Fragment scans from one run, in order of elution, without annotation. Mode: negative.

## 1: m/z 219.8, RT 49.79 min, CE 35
++ (10–50 %) at m/z 175.0,219.8.
+++ (> 50 %) at m/z 201.3,202.0.

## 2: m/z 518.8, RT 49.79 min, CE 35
+ (≤ 10 %) at m/z 145.9,421.9.
++ (10–50 %) at m/z 263.2,372.9,383.0,391.3,407.1,431.0,439.6,445.9,451.1,461.0,473.1,475.3,483.2,490.6,501.3,502.7.
+++ (> 50 %) at m/z 456.6,472.2,482.2,500.5,509.6.

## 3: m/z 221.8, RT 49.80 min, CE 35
+ (≤ 10 %) at m/z 178.4,221.7.
+++ (> 50 %) at m/z 203.8.

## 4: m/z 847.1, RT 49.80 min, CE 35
++ (10–50 %) at m/z 700.7,823.9,825.2,829.1.
+++ (> 50 %) at m/z 801.0.

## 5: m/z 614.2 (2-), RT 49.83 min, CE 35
+ (≤ 10 %) at m/z 265.1,551.7,554.3,569.2,587.4,604.9.
++ (10–50 %) at m/z 427.6,495.9,498.0,523.9,530.1,569.8,595.1,595.8,609.3,632.9.
+++ (> 50 %) at m/z 568.2,596.5.

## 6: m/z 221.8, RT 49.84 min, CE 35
+ (≤ 10 %) at m/z 176.9,206.3.
+++ (> 50 %) at m/z 203.9.

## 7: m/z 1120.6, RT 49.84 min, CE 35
++ (10–50 %) at m/z 1073.9.
+++ (> 50 %) at m/z 880.2,1102.9,1112.5.

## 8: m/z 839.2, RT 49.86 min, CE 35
+ (≤ 10 %) at m/z 507.7,694.1,702.4.
++ (10–50 %) at m/z 585.5,650.8,755.0,794.8,801.5,821.7.
+++ (> 50 %) at m/z 773.9,792.8.

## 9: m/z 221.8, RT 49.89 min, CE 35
+ (≤ 10 %) at m/z 177.1,221.9.
++ (10–50 %) at m/z 203.3,205.3.
+++ (> 50 %) at m/z 203.9.

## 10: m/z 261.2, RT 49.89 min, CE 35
+ (≤ 10 %) at m/z 218.1,225.0.
+++ (> 50 %) at m/z 243.2.

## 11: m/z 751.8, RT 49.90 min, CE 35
+ (≤ 10 %) at m/z 733.3.
++ (10–50 %) at m/z 437.3,607.3,731.8.
+++ (> 50 %) at m/z 497.8,724.1,751.6.

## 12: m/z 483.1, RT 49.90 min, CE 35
+ (≤ 10 %) at m/z 187.0,210.3,278.2,393.0,401.3,456.2,479.7.
++ (10–50 %) at m/z 310.9,330.9,387.2,409.1,412.5,415.3,436.3,438.4,439.3,440.6,444.2,465.9,482.7.
+++ (> 50 %) at m/z 323.2,430.8,437.5,464.9.

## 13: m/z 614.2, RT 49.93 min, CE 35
++ (10–50 %) at m/z 298.0,393.7,466.0,517.9,524.0,540.7,545.9,546.6,551.2,553.5,567.8,569.0,570.0,571.1,575.8,588.2,591.1,592.3,595.7.
+++ (> 50 %) at m/z 485.3,552.5,596.3,597.1.

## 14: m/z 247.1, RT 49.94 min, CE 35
+++ (> 50 %) at m/z 229.1.

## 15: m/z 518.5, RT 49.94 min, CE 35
+ (≤ 10 %) at m/z 417.4.
++ (10–50 %) at m/z 271.2,386.2,423.3,428.6,433.4,444.1,445.5,446.3,450.0,451.2,454.9,458.0,466.5,475.2,480.1,501.1.
+++ (> 50 %) at m/z 432.1,474.0,482.1,500.2,510.1.

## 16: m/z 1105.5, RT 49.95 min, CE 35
+ (≤ 10 %) at m/z 1044.9,1046.3.
+++ (> 50 %) at m/z 644.0,1086.1.

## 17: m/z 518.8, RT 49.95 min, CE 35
+ (≤ 10 %) at m/z 261.1,405.5,456.4,472.2,479.8.
++ (10–50 %) at m/z 298.7,304.6,391.4,422.4,434.3,458.9,461.2,475.5,483.4,490.9,497.1,501.3,519.0.
+++ (> 50 %) at m/z 423.3,481.4,482.2,500.4.

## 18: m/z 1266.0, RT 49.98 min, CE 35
++ (10–50 %) at m/z 1006.0,1095.0,1139.2,1221.7,1248.8.
+++ (> 50 %) at m/z 1106.0,1135.9,1243.3.

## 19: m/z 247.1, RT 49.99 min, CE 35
+++ (> 50 %) at m/z 229.2.

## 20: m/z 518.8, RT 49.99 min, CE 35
+ (≤ 10 %) at m/z 219.9,370.0,392.3,433.1,470.5.
++ (10–50 %) at m/z 270.1,405.3,446.2,450.7,451.3,471.1,472.4,473.5,476.0,482.2,503.2,509.4.
+++ (> 50 %) at m/z 500.4,501.3.

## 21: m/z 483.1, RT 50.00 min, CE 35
+ (≤ 10 %) at m/z 306.1,411.0,426.4,435.1,440.0,452.9.
++ (10–50 %) at m/z 249.2,261.3,311.0,370.4,386.1,394.7,409.2,423.3,437.5,438.8,444.1,465.6,479.9.
+++ (> 50 %) at m/z 464.8,474.8.

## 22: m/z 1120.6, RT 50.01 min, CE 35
++ (10–50 %) at m/z 1045.5.
+++ (> 50 %) at m/z 1018.5,1035.2,1072.0.

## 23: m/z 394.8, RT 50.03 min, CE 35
+ (≤ 10 %) at m/z 293.9,322.1,332.4,356.0,366.8,391.1.
++ (10–50 %) at m/z 163.8,267.2,292.5,326.9,329.3,330.2,349.0,350.1,350.9,358.1,359.2,360.3,362.3,371.3,377.4.
+++ (> 50 %) at m/z 331.1,348.2,376.6.

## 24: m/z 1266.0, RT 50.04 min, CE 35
+ (≤ 10 %) at m/z 1249.4.
++ (10–50 %) at m/z 906.0,1181.9,1219.1,1256.1.
+++ (> 50 %) at m/z 1006.2,1106.1,1217.1.

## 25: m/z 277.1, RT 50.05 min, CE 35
+ (≤ 10 %) at m/z 165.1,199.3,233.0,241.1.
++ (10–50 %) at m/z 215.2.
+++ (> 50 %) at m/z 259.2.

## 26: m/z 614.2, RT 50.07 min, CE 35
+ (≤ 10 %) at m/z 547.0,555.9,600.7,613.9.
++ (10–50 %) at m/z 254.3,313.3,432.2,468.9,512.9,518.1,524.3,546.3,563.9,565.9,567.1,570.9,590.3,596.8,598.8,605.0,610.9.
+++ (> 50 %) at m/z 521.8,568.2,584.5.

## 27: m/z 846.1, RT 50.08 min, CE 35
++ (10–50 %) at m/z 682.3,693.2,799.6,802.2,813.5.
+++ (> 50 %) at m/z 810.0.

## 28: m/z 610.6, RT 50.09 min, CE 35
+ (≤ 10 %) at m/z 520.4,567.6,587.2,591.7.
++ (10–50 %) at m/z 524.6,553.2,565.3,566.1,574.5,589.8,594.8,595.8.
+++ (> 50 %) at m/z 564.5,592.8.

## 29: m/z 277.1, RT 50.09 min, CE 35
+ (≤ 10 %) at m/z 231.0,233.2,241.0.
++ (10–50 %) at m/z 199.2,215.2.
+++ (> 50 %) at m/z 259.2.

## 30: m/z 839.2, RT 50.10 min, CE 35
++ (10–50 %) at m/z 746.6,754.0,770.5,771.8,802.5,808.3,813.8,816.7.
+++ (> 50 %) at m/z 792.8,801.4,820.1,820.9.

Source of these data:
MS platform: LTQ-FT (Thermo Fisher Scientific)
Run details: a blank or control run
Project: LC-MS analysis of parsley
